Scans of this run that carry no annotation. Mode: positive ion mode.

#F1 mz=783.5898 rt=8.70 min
115.074(0.09)
115.114(0.11)
117.092(0.09)
171.108(0.06)
173.153(0.19)
174.156(0.05)
175.133(0.10)
231.191(0.12)
255.233(0.07)
269.257(0.05)
291.216(0.08)
347.291(0.08)
365.135(0.08)
427.301(0.06)
427.866(0.05)
481.300(0.06)
511.776(0.05)
546.394(0.05)
549.391(0.05)
564.097(0.06)
582.397(0.08)
590.401(0.06)
772.588(0.10)
775.563(0.05)
780.591(0.67)
781.097(1.00)
781.293(0.08)
781.598(0.39)

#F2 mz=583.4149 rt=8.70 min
115.112(0.03)
117.091(0.03)
173.153(0.13)
185.134(0.03)
214.155(0.12)
231.196(0.05)
233.174(0.02)
243.175(0.10)
272.197(0.05)
272.699(0.05)
301.220(0.04)
301.720(0.03)
330.237(0.05)
330.738(0.03)
348.286(0.02)
359.256(0.02)
369.264(0.03)
571.410(0.12)
571.913(0.13)
572.415(0.11)
572.914(0.05)
579.925(0.62)
580.426(1.00)
580.928(0.67)
581.430(0.19)

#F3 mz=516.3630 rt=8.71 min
105.036(0.09)
119.019(0.08)
123.940(0.08)
131.088(0.10)
133.087(0.08)
175.144(0.10)
177.092(0.33)
178.092(0.08)
195.124(0.15)
255.208(0.07)
311.299(0.08)
330.204(0.09)
348.917(0.06)
369.262(0.08)
377.197(0.08)
419.371(1.00)
419.971(0.07)
420.377(0.25)
421.378(0.06)
429.047(0.07)
436.393(0.09)
438.404(0.07)
477.302(0.07)
481.034(0.09)

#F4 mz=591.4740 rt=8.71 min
117.089(0.26)
134.103(0.35)
141.115(0.32)
173.154(0.46)
174.155(0.59)
175.136(0.27)
249.156(0.27)
250.897(0.24)
269.723(0.28)
309.215(0.26)
335.879(0.26)
339.225(0.24)
379.773(0.27)
399.821(0.26)
568.937(0.50)
569.438(0.49)
571.416(0.27)
579.390(0.26)
579.895(0.51)
582.950(0.37)
583.449(0.34)
584.454(0.27)
587.913(0.88)
588.419(0.59)
588.917(0.90)
589.391(0.52)
589.423(1.00)
589.961(0.29)

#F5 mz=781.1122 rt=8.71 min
99.084(0.25)
115.111(0.25)
117.091(0.83)
173.152(1.00)
182.092(0.24)
186.122(0.26)
215.166(0.26)
231.194(0.35)
255.078(0.23)
298.744(0.27)
338.108(0.28)
347.287(0.22)
351.856(0.22)
356.792(0.28)
365.135(0.40)
365.790(0.23)
369.256(0.36)
371.240(0.22)
389.246(0.22)
486.355(0.27)
524.387(0.22)
547.361(0.27)
578.916(0.22)
641.418(0.22)
678.396(0.25)
772.085(0.53)
773.088(0.25)
779.566(0.26)

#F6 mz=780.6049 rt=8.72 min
115.113(0.10)
116.115(0.06)
117.093(0.11)
118.097(0.07)
173.152(0.16)
174.159(0.05)
175.133(0.05)
227.199(0.15)
228.207(0.08)
233.173(0.15)
250.205(0.05)
255.235(0.10)
261.111(0.06)
272.204(0.05)
313.192(0.07)
337.104(0.07)
365.139(0.13)
371.252(0.06)
392.099(0.05)
463.356(0.05)
465.369(0.07)
465.434(0.05)
636.679(0.06)
746.857(0.05)
772.064(0.09)
773.085(0.09)
776.033(0.05)
780.594(1.00)

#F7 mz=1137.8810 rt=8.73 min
129.986(0.50)
145.962(0.41)
173.156(1.00)
174.164(0.48)
231.195(0.65)
281.149(0.43)
543.289(0.50)
559.252(0.37)
795.733(0.46)
935.464(0.41)
990.911(0.41)
1051.693(0.39)
1119.827(0.54)
1135.848(0.35)

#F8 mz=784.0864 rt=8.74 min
115.112(0.26)
117.089(0.11)
173.154(0.25)
174.155(0.15)
176.140(0.12)
214.091(0.07)
227.202(0.07)
231.195(0.13)
233.175(0.14)
272.201(0.07)
311.217(0.07)
337.100(0.11)
365.132(0.16)
366.143(0.15)
371.237(0.12)
429.278(0.09)
532.023(0.07)
618.475(0.07)
772.085(0.07)
772.589(0.10)
773.564(0.09)
780.593(0.95)
781.095(1.00)
781.591(0.96)
781.687(0.11)
781.773(0.09)
782.090(0.64)
782.164(0.18)

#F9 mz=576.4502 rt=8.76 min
97.069(0.08)
115.112(0.25)
117.089(0.23)
173.154(0.36)
231.194(0.12)
233.175(0.16)
269.720(0.19)
272.201(0.15)
279.252(0.08)
290.225(0.10)
299.235(0.09)
327.762(0.15)
347.840(0.08)
356.789(0.10)
365.778(0.13)
424.316(0.09)
474.390(0.08)
568.762(0.13)
568.935(1.00)
569.435(0.68)
569.944(0.27)
570.441(0.12)
571.411(0.20)
571.912(0.17)

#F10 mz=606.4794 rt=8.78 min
115.113(0.42)
129.090(0.23)
134.086(0.23)
173.154(0.33)
231.197(0.33)
298.742(0.25)
357.284(0.44)
365.127(0.25)
385.802(0.22)
402.270(0.21)
438.825(0.24)
460.911(0.23)
472.793(0.21)
539.736(0.21)
561.781(0.22)
583.979(0.24)
589.445(0.21)
597.949(1.00)
598.453(0.49)
598.958(0.70)
599.464(0.25)
600.439(0.39)
603.396(0.37)
603.949(0.35)
604.014(0.24)
604.399(0.25)
604.433(0.35)
604.972(0.23)

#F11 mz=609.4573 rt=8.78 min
115.075(0.13)
117.090(0.23)
173.153(0.24)
177.091(0.11)
192.940(0.11)
295.909(0.11)
298.741(0.15)
301.220(0.12)
301.710(0.13)
328.263(0.12)
355.059(0.11)
365.824(0.11)
386.333(0.13)
444.340(0.11)
465.374(0.12)
485.379(0.11)
487.346(0.11)
571.411(0.13)
598.458(0.22)
598.958(0.25)
600.394(0.11)
600.436(0.15)
600.951(0.27)
606.347(0.11)
606.467(0.72)
606.966(1.00)
607.283(0.11)
607.469(0.22)

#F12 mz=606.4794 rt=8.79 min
107.967(0.11)
115.111(0.18)
117.089(0.22)
173.118(0.10)
173.151(0.47)
174.159(0.10)
175.132(0.15)
232.194(0.11)
233.180(0.19)
243.180(0.11)
272.700(0.10)
291.216(0.12)
301.220(0.20)
309.243(0.12)
359.249(0.12)
406.817(0.10)
522.223(0.10)
529.406(0.12)
565.888(0.11)
597.958(0.53)
598.455(1.00)
598.956(0.46)
599.458(0.14)
600.422(0.13)
600.931(0.19)
601.438(0.14)
603.432(0.15)
604.906(0.12)

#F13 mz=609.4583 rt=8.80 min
115.111(0.24)
117.092(0.12)
173.153(0.36)
183.102(0.07)
231.196(0.09)
232.207(0.09)
244.166(0.07)
269.722(0.13)
298.730(0.08)
327.765(0.07)
356.770(0.08)
369.269(0.08)
388.270(0.11)
485.377(0.09)
506.339(0.09)
529.402(0.10)
554.430(0.09)
591.909(0.08)
597.961(0.20)
598.455(0.34)
598.959(0.09)
599.459(0.09)
600.430(0.26)
600.928(0.11)
601.430(0.11)
606.467(1.00)
606.973(0.97)
607.471(0.61)

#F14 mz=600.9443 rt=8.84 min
115.114(0.26)
117.091(0.10)
141.113(0.10)
173.153(1.00)
174.155(0.18)
214.155(0.14)
231.197(0.40)
232.195(0.14)
233.176(0.41)
269.718(0.43)
270.731(0.09)
272.209(0.16)
289.237(0.31)
298.739(0.17)
301.218(0.14)
327.763(0.21)
330.237(0.19)
347.280(0.22)
349.254(0.14)
367.290(0.12)
405.318(0.12)
463.357(0.14)
524.453(0.26)
559.370(0.12)
560.383(0.09)
597.950(0.68)
598.457(0.75)
598.955(0.44)

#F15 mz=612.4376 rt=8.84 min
115.112(0.08)
173.154(0.10)
174.157(0.04)
185.131(0.04)
214.155(0.07)
231.198(0.09)
243.175(0.07)
272.197(0.03)
273.169(0.03)
301.218(0.03)
330.234(0.03)
330.740(0.03)
371.244(0.04)
423.360(0.03)
424.361(0.03)
429.278(0.04)
543.388(0.03)
600.430(0.06)
600.929(0.12)
601.436(0.08)
601.943(0.04)
608.946(0.89)
609.448(1.00)
609.748(0.03)
609.950(0.54)
610.451(0.33)
612.429(0.33)

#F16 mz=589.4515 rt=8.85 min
115.111(0.30)
116.116(0.11)
117.089(0.27)
146.123(0.09)
159.139(0.13)
173.155(1.00)
174.156(0.13)
175.134(0.34)
176.141(0.12)
191.127(0.09)
191.163(0.09)
199.156(0.10)
231.196(0.18)
232.195(0.19)
233.177(0.28)
250.904(0.09)
261.716(0.09)
291.215(0.12)
349.257(0.14)
357.773(0.11)
465.339(0.13)
469.326(0.09)
503.878(0.10)
507.433(0.15)
581.428(0.11)
586.789(0.10)
586.912(0.11)
587.416(0.12)

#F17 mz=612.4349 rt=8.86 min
115.112(0.07)
173.154(0.09)
174.155(0.03)
214.156(0.05)
231.195(0.04)
233.174(0.03)
243.176(0.04)
272.196(0.08)
272.702(0.04)
289.236(0.04)
301.220(0.06)
311.219(0.03)
330.741(0.05)
359.769(0.03)
369.258(0.04)
371.238(0.05)
487.325(0.02)
529.407(0.05)
600.436(0.10)
600.935(0.09)
601.435(0.07)
601.936(0.03)
608.946(0.74)
609.448(1.00)
609.845(0.03)
609.948(0.66)
610.450(0.32)
612.428(0.36)

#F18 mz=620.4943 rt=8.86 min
115.114(0.17)
117.089(0.14)
128.954(0.14)
173.154(0.18)
174.156(0.15)
231.197(0.20)
243.943(0.14)
249.037(0.14)
255.224(0.14)
290.239(0.20)
309.206(0.18)
311.215(0.14)
337.112(0.14)
365.141(0.30)
379.305(0.15)
481.387(0.16)
485.825(0.15)
585.566(0.17)
609.921(0.15)
611.973(0.26)
612.478(0.14)
616.932(0.59)
616.993(0.18)
617.294(0.20)
617.437(1.00)
617.940(0.64)
618.431(0.42)
618.931(0.15)

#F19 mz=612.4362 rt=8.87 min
115.112(0.04)
117.091(0.03)
173.154(0.11)
174.157(0.02)
185.134(0.02)
214.154(0.05)
231.195(0.04)
243.176(0.08)
272.197(0.07)
301.216(0.03)
301.720(0.02)
311.217(0.02)
330.240(0.02)
369.261(0.02)
529.404(0.03)
530.412(0.02)
600.431(0.09)
600.936(0.07)
601.432(0.05)
608.946(0.76)
609.448(1.00)
609.949(0.51)
610.451(0.18)
612.428(0.35)

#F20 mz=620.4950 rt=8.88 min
115.110(0.23)
116.991(0.23)
173.153(0.26)
193.015(0.21)
232.201(0.21)
251.159(0.22)
271.128(0.36)
280.178(0.26)
337.108(0.22)
516.830(0.22)
536.416(0.23)
554.206(0.24)
598.460(0.21)
606.429(0.24)
608.922(0.38)
609.420(0.26)
611.975(0.74)
612.064(0.21)
612.965(0.44)
616.931(1.00)
617.432(0.96)
617.929(0.73)
618.023(0.26)
618.144(0.29)
618.297(0.27)
618.434(0.34)
618.893(0.31)
618.931(0.29)

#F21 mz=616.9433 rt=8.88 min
115.114(0.43)
141.115(0.30)
173.153(0.89)
203.007(0.28)
214.152(0.34)
280.184(0.42)
305.088(0.32)
338.226(0.34)
367.282(0.30)
443.276(0.28)
451.823(0.28)
530.909(0.28)
598.460(0.28)
608.422(0.73)
608.921(0.54)
609.420(0.42)
609.907(0.32)
611.086(0.28)
611.973(0.64)
612.467(0.41)
612.924(0.41)
613.431(1.00)
613.929(0.49)
613.992(0.45)

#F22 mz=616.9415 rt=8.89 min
115.109(0.39)
117.091(0.31)
118.099(0.30)
118.984(0.34)
173.156(0.82)
231.198(0.47)
247.186(0.30)
262.111(0.29)
292.217(0.30)
310.714(0.31)
337.115(0.27)
365.288(0.37)
367.248(0.28)
385.065(0.29)
400.311(0.29)
495.124(0.28)
608.423(0.99)
608.920(0.60)
609.434(0.52)
609.917(0.39)
611.972(1.00)
612.473(0.55)
613.434(0.82)
613.934(0.63)
614.920(0.30)

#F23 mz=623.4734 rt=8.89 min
115.109(0.09)
225.222(0.06)
231.196(0.10)
235.905(0.05)
236.936(0.07)
243.176(0.05)
250.202(0.06)
251.190(0.05)
289.230(0.07)
312.758(0.07)
412.317(0.05)
492.800(0.05)
541.387(0.05)
597.958(0.09)
598.446(0.10)
600.433(0.05)
611.964(0.11)
612.470(0.05)
612.973(0.06)
616.928(0.07)
619.395(0.06)
619.909(0.10)
620.412(0.22)
620.481(1.00)
620.911(0.16)
620.984(0.49)
621.426(0.13)
621.482(0.47)

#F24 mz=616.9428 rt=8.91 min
115.111(0.66)
117.094(0.44)
130.088(0.34)
219.121(0.31)
231.199(0.34)
233.169(0.46)
251.165(0.33)
298.277(0.34)
299.085(0.31)
310.230(0.33)
338.222(0.36)
449.358(0.36)
451.865(0.33)
464.897(0.44)
550.874(0.34)
554.871(0.36)
570.096(0.34)
608.419(0.53)
608.923(0.71)
611.971(1.00)
612.468(0.73)
612.921(0.86)
613.427(0.69)
613.926(0.73)
614.485(0.39)

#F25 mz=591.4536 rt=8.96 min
115.114(0.06)
118.097(0.06)
157.125(0.06)
159.138(0.08)
173.151(0.20)
183.110(0.06)
231.192(0.05)
249.162(0.06)
265.103(0.05)
298.730(0.07)
300.251(0.07)
309.222(0.06)
327.770(0.06)
328.257(0.07)
349.280(0.05)
356.781(0.07)
357.287(0.05)
370.210(0.06)
385.802(0.06)
407.298(0.05)
418.183(0.05)
427.294(0.08)
439.984(0.06)
587.751(0.06)
588.046(0.06)
589.459(0.05)
589.908(0.05)
591.447(1.00)

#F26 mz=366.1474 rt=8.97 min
226.244(0.83)
233.226(0.79)
243.095(0.83)
303.228(0.87)
303.962(0.79)
347.280(0.79)
355.715(1.00)

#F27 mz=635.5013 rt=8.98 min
115.112(0.22)
173.153(0.26)
200.947(0.26)
231.197(0.24)
233.176(0.46)
244.959(0.25)
269.717(0.22)
298.741(0.22)
309.233(0.26)
309.273(0.25)
365.280(0.25)
386.314(0.22)
403.331(0.26)
423.837(0.25)
445.778(0.22)
480.865(0.25)
481.382(0.30)
497.329(0.22)
531.903(0.28)
625.436(0.22)
626.974(0.79)
627.478(1.00)
629.441(0.26)
629.944(0.22)
633.395(0.28)
633.892(0.22)

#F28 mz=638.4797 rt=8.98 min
117.089(0.09)
173.156(0.09)
231.196(0.08)
233.184(0.06)
270.223(0.07)
283.263(0.08)
289.244(0.09)
298.730(0.07)
299.236(0.07)
302.809(0.07)
327.763(0.07)
348.797(0.09)
365.135(0.06)
473.917(0.07)
562.408(0.07)
587.433(0.07)
596.896(0.13)
626.971(0.24)
627.487(0.21)
627.972(0.07)
629.460(0.10)
635.486(0.52)
635.756(0.08)
635.989(1.00)
636.066(0.07)
636.492(0.36)
636.743(0.07)

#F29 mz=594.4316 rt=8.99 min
115.109(0.20)
118.090(0.08)
164.920(0.09)
173.153(0.14)
184.894(0.09)
208.990(0.08)
231.194(0.11)
232.201(0.10)
233.174(0.14)
241.194(0.09)
257.222(0.08)
269.718(0.16)
270.215(0.14)
293.207(0.08)
298.751(0.10)
327.759(0.15)
338.251(0.09)
385.802(0.09)
386.802(0.10)
472.866(0.08)
480.388(0.09)
487.298(0.08)
540.286(0.08)
586.407(0.09)
591.442(1.00)
591.945(0.64)
592.450(0.59)
594.425(0.43)

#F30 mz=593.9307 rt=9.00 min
115.114(0.05)
117.092(0.05)
139.077(0.05)
143.099(0.05)
173.154(0.07)
175.129(0.06)
233.170(0.05)
241.199(0.05)
269.719(0.05)
270.226(0.05)
283.223(0.05)
312.219(0.05)
330.238(0.06)
365.140(0.06)
370.903(0.05)
382.743(0.05)
395.310(0.05)
405.309(0.05)
420.859(0.08)
430.312(0.05)
443.841(0.05)
554.318(0.06)
570.452(0.06)
584.560(0.05)
585.907(0.05)
590.422(0.07)
591.447(0.88)
591.948(1.00)

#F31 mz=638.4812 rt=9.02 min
115.113(0.05)
117.091(0.08)
173.154(0.16)
175.133(0.03)
214.154(0.03)
231.196(0.06)
232.202(0.03)
233.176(0.05)
269.727(0.04)
272.193(0.03)
298.738(0.07)
299.244(0.04)
312.217(0.02)
328.266(0.03)
356.782(0.02)
367.279(0.03)
405.324(0.03)
626.975(0.27)
627.479(0.12)
627.981(0.09)
629.457(0.10)
629.954(0.03)
630.461(0.02)
635.489(1.00)
635.992(0.96)
636.409(0.02)
636.494(0.48)
636.742(0.02)

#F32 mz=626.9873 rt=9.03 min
115.111(0.24)
116.114(0.10)
173.154(1.00)
174.157(0.08)
175.131(0.12)
215.161(0.10)
231.197(0.57)
233.176(0.23)
241.199(0.09)
243.172(0.15)
250.202(0.18)
251.189(0.08)
269.719(0.56)
270.218(0.09)
272.202(0.11)
273.186(0.10)
289.238(0.08)
298.738(0.33)
299.239(0.23)
301.216(0.10)
327.763(0.30)
356.790(0.11)
417.299(0.10)
423.830(0.09)
482.379(0.10)
617.457(0.09)
624.478(0.09)
625.127(0.09)

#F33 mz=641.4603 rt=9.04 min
117.092(0.03)
173.154(0.07)
233.173(0.02)
243.175(0.04)
301.223(0.03)
359.263(0.02)
629.452(0.05)
629.949(0.09)
630.455(0.06)
637.965(0.73)
638.468(1.00)
638.970(0.51)
639.470(0.13)
639.899(0.02)

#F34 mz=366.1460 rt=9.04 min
119.084(0.76)
129.986(0.79)
146.108(0.72)
243.098(1.00)

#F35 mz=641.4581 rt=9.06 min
115.113(0.05)
173.154(0.08)
214.156(0.03)
231.195(0.02)
243.176(0.03)
272.195(0.04)
301.216(0.02)
330.241(0.04)
369.257(0.02)
371.238(0.03)
629.452(0.04)
629.956(0.09)
630.453(0.03)
637.966(1.00)
638.468(0.92)
638.969(0.43)
639.474(0.15)

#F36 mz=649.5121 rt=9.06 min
117.092(0.06)
155.138(0.06)
173.156(0.15)
209.037(0.06)
269.860(0.07)
309.233(0.06)
327.759(0.06)
337.106(0.16)
338.100(0.06)
347.265(0.06)
365.135(0.06)
441.310(0.07)
539.274(0.06)
561.776(0.07)
569.421(0.06)
627.477(0.07)
637.948(0.09)
640.989(0.14)
641.489(0.11)
641.999(0.11)
645.457(0.06)
645.861(0.08)
645.954(0.21)
646.336(0.08)
646.460(0.19)
646.958(0.09)
647.447(0.13)
649.505(1.00)

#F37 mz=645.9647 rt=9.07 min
115.115(0.33)
177.115(0.25)
227.200(0.23)
251.172(0.22)
289.235(0.21)
308.824(0.22)
309.709(0.27)
313.274(0.24)
337.098(0.32)
338.102(0.23)
365.794(0.22)
425.177(0.22)
425.788(0.22)
437.656(0.30)
524.747(0.22)
611.927(0.22)
625.775(0.22)
637.443(0.49)
637.934(0.36)
638.446(0.45)
641.257(0.22)
641.500(0.30)
642.455(1.00)
643.958(0.22)
644.044(0.26)
644.162(0.27)

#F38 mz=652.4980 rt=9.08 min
115.110(0.05)
117.094(0.09)
141.113(0.05)
173.160(0.10)
223.044(0.05)
231.196(0.05)
236.196(0.06)
243.176(0.07)
250.907(0.05)
265.139(0.05)
287.195(0.05)
337.108(0.15)
339.112(0.06)
370.811(0.05)
568.038(0.05)
626.972(0.05)
629.421(0.05)
640.993(0.07)
641.510(0.06)
641.977(0.09)
648.935(0.11)
649.428(0.09)
649.503(1.00)
649.935(0.11)
650.007(0.48)
650.152(0.05)
650.442(0.05)
650.510(0.29)

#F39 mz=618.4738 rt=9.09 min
115.111(0.33)
117.092(0.21)
159.136(0.08)
173.153(1.00)
174.157(0.11)
175.133(0.33)
203.164(0.08)
204.158(0.07)
210.121(0.06)
231.196(0.34)
232.198(0.15)
233.174(0.40)
234.179(0.07)
289.244(0.12)
290.243(0.09)
291.216(0.11)
292.223(0.06)
337.119(0.07)
347.283(0.08)
349.259(0.10)
349.756(0.06)
365.138(0.12)
407.303(0.15)
541.373(0.09)
582.425(0.07)
615.935(0.19)
616.431(0.13)
616.936(0.10)

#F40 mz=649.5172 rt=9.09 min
115.112(0.24)
117.089(0.12)
141.117(0.14)
161.982(0.11)
173.152(0.33)
231.192(0.25)
233.171(0.11)
267.238(0.12)
272.191(0.11)
283.729(0.12)
289.237(0.24)
337.104(0.29)
339.210(0.11)
351.797(0.13)
444.340(0.12)
502.384(0.11)
627.470(0.12)
637.445(0.25)
640.994(0.24)
641.493(0.39)
641.993(0.21)
644.973(0.11)
645.950(1.00)
646.452(0.83)
646.602(0.14)
646.956(0.85)
647.134(0.13)
647.463(0.47)

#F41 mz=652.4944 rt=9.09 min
115.110(0.07)
117.089(0.15)
173.154(0.14)
251.172(0.06)
253.107(0.08)
269.733(0.06)
289.228(0.06)
311.219(0.06)
337.106(0.11)
365.254(0.06)
497.352(0.06)
502.397(0.06)
561.433(0.06)
601.452(0.06)
626.989(0.06)
627.492(0.06)
627.970(0.06)
641.493(0.09)
642.224(0.07)
648.935(0.14)
649.013(0.10)
649.432(0.32)
649.503(0.86)
650.009(1.00)
650.374(0.07)
650.508(0.48)
650.845(0.06)
652.486(0.37)

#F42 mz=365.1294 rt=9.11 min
243.095(0.70)
319.288(1.00)
330.815(0.73)

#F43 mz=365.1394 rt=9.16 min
107.969(0.03)
165.079(0.02)
179.092(0.02)
200.868(0.02)
243.096(0.03)
338.881(0.02)
363.289(0.02)
365.136(1.00)

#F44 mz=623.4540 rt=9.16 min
115.113(0.25)
117.089(0.28)
123.940(0.13)
173.155(0.78)
174.156(0.60)
175.132(0.16)
231.194(0.37)
242.068(0.13)
269.718(0.24)
284.818(0.20)
289.248(0.20)
298.748(0.25)
299.240(0.15)
336.765(0.14)
337.112(0.17)
366.277(0.13)
369.794(0.15)
385.811(0.17)
445.296(0.17)
447.906(0.15)
511.889(0.15)
539.746(0.13)
617.482(0.15)
619.440(0.15)
620.470(1.00)
620.971(0.80)
621.393(0.24)
621.469(0.95)

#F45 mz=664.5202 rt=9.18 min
115.113(0.79)
117.091(0.48)
119.086(0.35)
173.155(0.44)
175.129(0.80)
177.113(0.31)
233.174(0.45)
261.205(0.31)
289.233(0.30)
298.738(0.32)
325.184(0.32)
325.281(0.31)
328.751(0.35)
347.284(0.41)
358.052(0.32)
365.137(0.30)
386.311(0.30)
414.837(0.34)
424.317(0.30)
543.378(0.48)
555.706(0.32)
580.751(0.30)
655.995(1.00)
656.490(0.69)
659.991(0.35)
661.529(0.56)
662.492(0.38)
662.974(0.45)

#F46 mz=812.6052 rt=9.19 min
112.047(0.06)
115.076(0.07)
115.112(0.24)
117.089(0.20)
166.120(0.08)
173.155(0.40)
231.195(0.13)
269.711(0.06)
269.851(0.08)
274.179(0.07)
291.216(0.07)
293.892(0.11)
301.718(0.07)
311.289(0.08)
312.241(0.07)
317.876(0.06)
369.270(0.08)
423.335(0.07)
685.328(0.07)
802.116(0.10)
802.606(0.07)
809.479(0.08)
809.615(0.64)
810.003(0.07)
810.115(1.00)
810.618(0.57)
810.847(0.06)
812.593(1.00)

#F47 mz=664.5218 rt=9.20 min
107.966(0.21)
115.076(0.20)
115.114(0.25)
117.092(0.48)
173.153(1.00)
174.155(0.47)
175.165(0.19)
231.196(0.43)
233.173(0.48)
269.728(0.30)
307.746(0.20)
358.273(0.21)
365.135(0.41)
366.136(0.20)
367.257(0.31)
423.825(0.20)
465.361(0.20)
473.849(0.20)
534.862(0.19)
655.998(0.79)
656.424(0.20)
656.495(0.80)
656.944(0.20)
657.007(0.26)
657.503(0.25)
658.478(0.45)
660.996(0.22)
661.461(0.32)

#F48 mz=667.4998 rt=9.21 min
115.078(0.03)
115.111(0.10)
117.089(0.13)
173.153(0.07)
174.162(0.03)
231.202(0.06)
233.174(0.07)
269.720(0.04)
272.201(0.04)
298.742(0.06)
300.251(0.03)
301.227(0.04)
328.264(0.04)
348.290(0.03)
655.995(0.14)
656.499(0.08)
657.005(0.12)
657.484(0.05)
658.465(0.05)
662.459(0.05)
663.717(0.05)
664.038(0.03)
664.423(0.04)
664.509(0.67)
665.011(1.00)
665.400(0.05)
665.512(0.36)
667.490(0.69)

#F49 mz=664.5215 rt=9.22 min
115.076(0.11)
115.112(0.27)
117.091(0.56)
173.153(0.42)
175.131(0.20)
231.199(0.26)
232.198(0.18)
233.175(0.15)
298.744(0.12)
301.214(0.16)
369.258(0.11)
371.242(0.09)
389.257(0.10)
655.998(1.00)
656.494(0.51)
656.998(0.29)
657.496(0.12)
658.471(0.14)
658.975(0.10)
662.468(0.10)
662.497(0.11)

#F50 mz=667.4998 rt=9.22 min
115.112(0.13)
117.091(0.11)
173.153(0.13)
174.158(0.03)
175.133(0.04)
231.194(0.04)
233.178(0.03)
243.175(0.04)
269.715(0.07)
291.217(0.03)
347.284(0.04)
371.232(0.03)
405.322(0.04)
429.280(0.04)
463.359(0.03)
655.995(0.13)
656.500(0.13)
656.994(0.05)
657.503(0.04)
658.473(0.07)
658.972(0.03)
659.476(0.04)
664.369(0.04)
664.510(1.00)
664.839(0.03)
665.011(0.95)
665.513(0.60)
667.491(0.73)

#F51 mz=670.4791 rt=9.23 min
117.092(0.04)
173.151(0.04)
174.154(0.05)
185.131(0.03)
231.198(0.03)
243.186(0.03)
247.990(0.03)
301.213(0.03)
330.736(0.03)
341.951(0.03)
369.259(0.03)
485.343(0.03)
487.321(0.03)
504.859(0.03)
658.477(0.07)
658.971(0.04)
659.980(0.04)
666.522(0.04)
666.989(0.82)
667.489(1.00)
667.591(0.03)
667.776(0.03)
667.990(0.47)
668.488(0.11)
670.470(0.23)

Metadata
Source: Homo sapiens
Instrument: maXis
Material: skin swab
Dataset: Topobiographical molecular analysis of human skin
